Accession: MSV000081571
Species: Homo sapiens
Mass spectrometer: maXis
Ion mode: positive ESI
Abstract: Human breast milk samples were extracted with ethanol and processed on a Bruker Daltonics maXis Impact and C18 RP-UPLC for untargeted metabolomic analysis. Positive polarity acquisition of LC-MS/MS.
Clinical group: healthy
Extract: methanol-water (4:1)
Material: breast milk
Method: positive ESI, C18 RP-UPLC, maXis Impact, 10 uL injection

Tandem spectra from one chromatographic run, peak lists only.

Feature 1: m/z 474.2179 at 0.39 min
strong (>30%): 132.101 86.096
medium (5-30%): 163.060 145.047 127.037 91.037
weak (<5%): 212.995 164.061 146.050 134.042 133.106 133.060 132.145 132.076 130.067 115.036 110.055 109.063 109.027 97.030 86.122

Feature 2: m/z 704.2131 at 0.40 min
strong (>30%): 365.105
medium (5-30%): 366.108 362.096 163.060
weak (<5%): 363.098 353.090 343.122 325.113 281.069 272.065 204.086 145.050 127.038

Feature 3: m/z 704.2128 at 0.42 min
strong (>30%): 365.105 362.096
medium (5-30%): 366.110 163.060
weak (<5%): 363.096 353.092 343.122 325.113 281.069 272.066 204.086 145.049 127.038

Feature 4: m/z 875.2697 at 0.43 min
strong (>30%): 362.096
medium (5-30%): 533.655 533.154 363.100
weak (<5%): 534.160 364.094 353.090 281.073

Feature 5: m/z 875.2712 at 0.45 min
strong (>30%): 362.096
medium (5-30%): 533.155 363.099 353.090
weak (<5%): 534.665 534.155 533.655 364.090 281.070 272.065

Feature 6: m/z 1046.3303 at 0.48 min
strong (>30%): 533.155 362.097
medium (5-30%): 533.655 365.108 363.099 343.124 325.113 163.061
weak (<5%): 535.148 534.660 534.154 366.136 366.105 364.096 360.149 326.116 204.087 145.049

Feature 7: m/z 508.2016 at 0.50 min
strong (>30%): 166.086 120.080
medium (5-30%): 365.106 167.089 121.083
weak (<5%): 321.046 279.042 204.091 191.040 189.005 181.066 168.059 166.131 163.065 158.973 153.032 149.060 145.049 138.053 131.047 126.058 120.122 111.042 103.055 99.043 93.071 91.054 85.029

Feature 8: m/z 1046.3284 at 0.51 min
strong (>30%): 533.152 362.096
medium (5-30%): 534.158 533.655 365.102 363.098 325.112
weak (<5%): 704.709 704.213 534.663 366.133 364.094 343.123 168.062 163.060 145.050

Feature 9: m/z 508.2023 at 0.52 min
strong (>30%): 166.086 120.080
medium (5-30%): 365.106
weak (<5%): 393.715 386.054 279.035 272.072 264.061 225.038 219.017 191.989 191.034 186.099 182.997 182.039 168.092 167.089 167.054 166.125 149.062 147.065 145.048 138.056 131.053 129.054 121.085 107.051 103.054

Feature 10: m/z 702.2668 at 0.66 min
strong (>30%): 362.097 163.060
medium (5-30%): 365.105 363.099 353.091 325.112 281.069 272.065 145.049
weak (<5%): 364.093 363.062 354.090 344.087 343.123 332.088 326.131 321.048 263.061 254.051 200.043 191.040 182.031 164.062 146.052 127.040 91.040

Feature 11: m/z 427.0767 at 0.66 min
strong (>30%): 279.039 261.026 201.007
medium (5-30%): 362.102 353.089 322.958 321.043 307.045 297.046 281.037 280.039 262.027 237.949 237.031 219.014 209.033 191.041 189.003 188.980 185.091 181.002 177.003 175.990 175.019 170.995 165.013 161.011 158.993

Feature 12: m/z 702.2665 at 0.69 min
strong (>30%): 362.097
medium (5-30%): 365.106 363.101 353.091 325.114 272.064 163.060 145.049
weak (<5%): 344.087 343.122 281.071 263.065 200.045 191.038 164.064 127.039 91.039

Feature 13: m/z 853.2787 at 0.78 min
strong (>30%): 511.161 204.085
medium (5-30%): 513.163 512.254 512.169 366.136 366.112 365.105 261.032 138.056
weak (<5%): 841.029 677.079 642.128 622.012 500.040 453.556 419.001 393.894 381.130 367.143 365.671 351.149 325.118 277.001 244.046 186.077 171.020 126.053

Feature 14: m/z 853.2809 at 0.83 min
strong (>30%): 511.164 204.087
medium (5-30%): 644.627 623.099 572.616 543.122 513.182 513.106 512.169 485.498 468.003 466.115 435.127 421.044 394.010 366.111 365.105 229.105 138.052
weak (<5%): 670.875 507.090 478.566 471.784 470.019 461.959 356.950 337.009 146.048

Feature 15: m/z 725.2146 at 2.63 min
strong (>30%): 447.129
medium (5-30%): 631.140 622.033 609.623 602.078 592.630 579.150 552.875 493.935 469.990 449.130 448.136 438.944 411.012 371.028 365.121 359.044 329.073 302.068 301.073 279.086 174.021
weak (<5%): 575.303 574.912 559.034

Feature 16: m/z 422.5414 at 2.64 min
strong (>30%): 302.065 204.043 186.032 156.011 124.086 108.044
medium (5-30%): 279.092 254.106 238.108 213.112 147.065 124.039 122.056 92.052
weak (<5%): 371.078 321.100 303.071 270.098 239.113 236.091 160.076 153.039 149.010 134.058 129.051 118.064 95.059 94.065

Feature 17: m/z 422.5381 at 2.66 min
strong (>30%): 302.071 204.043 156.012 108.043
medium (5-30%): 371.066 303.087 279.091 270.095 267.128 238.107 204.099 186.031 167.022 157.012 153.042 124.085 124.039 122.063 95.065
weak (<5%): 302.134 239.116 231.932 215.127 169.989 147.063 124.114 121.052 92.052

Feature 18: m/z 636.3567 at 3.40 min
strong (>30%): 588.348 469.256 449.236 420.730 420.231 393.212 363.206 294.181 252.112 208.107 183.147 110.070
medium (5-30%): 627.861 609.133 589.352 561.363 525.297 468.757 448.230 415.254 392.221 365.205 334.183 322.176 321.190 308.162 211.140 169.131

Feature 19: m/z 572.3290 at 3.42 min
strong (>30%): 519.270 365.205 308.183 282.181 252.112 211.143 183.149 110.069
medium (5-30%): 520.276 479.305 478.298 456.272 449.227 448.228 421.231 413.736 405.219 365.707 361.157 351.177 334.183 283.183 263.138 247.119 212.146 207.089 205.120 184.151

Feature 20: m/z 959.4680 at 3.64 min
strong (>30%): 286.176
medium (5-30%): 858.890 858.405 830.157 385.233 287.179 211.144 184.153 183.150 143.115
weak (<5%): 862.189 859.905 821.622 809.919 807.644 797.412 773.366 712.560 619.799 583.993 500.301 407.182 277.148 229.152 217.082 197.126 189.081 115.033

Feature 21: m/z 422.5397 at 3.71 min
strong (>30%): 402.090 382.128 381.355 377.015 375.239 348.988 335.982 312.911 291.041 289.928 280.905 274.980 269.052 263.028 261.054 247.083 243.096 227.007 219.052 213.106 197.009 167.022 165.005 151.020 150.018 149.012 134.993 105.032

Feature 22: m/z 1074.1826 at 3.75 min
strong (>30%): 286.175
medium (5-30%): 984.579 979.471 979.435 978.777 948.814 940.084 888.408 671.538 385.246 374.251 287.184 244.096 233.072 211.143 189.119 183.150
weak (<5%): 1054.955 923.287 908.758 806.693 802.378 787.202 785.672 730.659 723.553 191.129 145.057

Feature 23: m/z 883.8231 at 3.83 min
strong (>30%): 863.482 862.475 804.438 753.913 729.403 589.822 589.320 572.831 572.328 540.798 448.230 426.235 379.172 365.207 341.217 298.175 282.181 280.164 252.109 230.113 227.175 211.142 205.117 199.180 197.129 183.149 169.133 136.075

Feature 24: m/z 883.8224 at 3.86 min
strong (>30%): 862.478 804.432 729.408 638.850 589.818 589.323 572.829 572.325 540.797 448.231 426.234 420.233 379.169 365.708 365.207 298.174 280.165 252.113 230.112 227.174 211.145 205.117 199.181 197.129 183.148 169.132 136.076 110.070

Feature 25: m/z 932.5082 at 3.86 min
strong (>30%): 915.161 914.836 914.507 914.164 862.470 790.915 684.865 587.304 586.812 572.823 506.277 505.779 505.277 449.739 449.236 448.732 448.228 433.243 384.705 291.206 197.128
medium (5-30%): 790.415 434.732 393.216 280.163 205.123 169.135 110.072

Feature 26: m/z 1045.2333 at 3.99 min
strong (>30%): 862.482 701.376 598.321 485.231 426.228 372.153 298.176 280.166 243.108 197.128 169.133 136.076 132.078
medium (5-30%): 987.016 863.473 785.447 783.411 782.904 729.405 666.358 644.832 577.302 572.328 415.252 408.225 355.128 230.113 226.085

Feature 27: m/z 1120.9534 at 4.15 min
strong (>30%): 1108.604 933.523 896.485 896.023 895.987 866.974 866.482 863.471 862.479 815.461 785.443 784.950 757.915 740.360 711.397 691.352 598.318 572.326 485.232 427.241 426.230 415.255 341.214 243.110 227.176 199.181 197.126 183.149

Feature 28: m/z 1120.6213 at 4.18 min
strong (>30%): 1120.624 1045.089 937.564 896.495 895.993 863.478 862.475 824.482 785.941 785.447 784.931 729.394 711.406 598.319 577.312 572.320 485.235 448.228 426.236 415.256 341.218 280.165 230.112 227.174 205.118 199.179 197.132 169.135

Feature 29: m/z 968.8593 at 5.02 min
strong (>30%): 323.172 226.118 211.144 183.150
medium (5-30%): 946.543 905.481 625.364 624.369 569.306 558.341 511.281 467.256 453.246 436.255 396.228 354.175 339.204 257.129 252.104 245.130 227.125 226.150 198.122 197.127 146.092 115.085 110.074 103.053

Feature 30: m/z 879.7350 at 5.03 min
strong (>30%): 226.118 211.144 183.148
medium (5-30%): 841.229 809.769 776.446 744.390 691.353 625.382 624.368 566.314 554.306 451.237 388.160 354.177 327.162 323.167 309.166 297.155 261.124 233.128 228.130 198.116 197.126 186.089 171.148 169.133 129.106
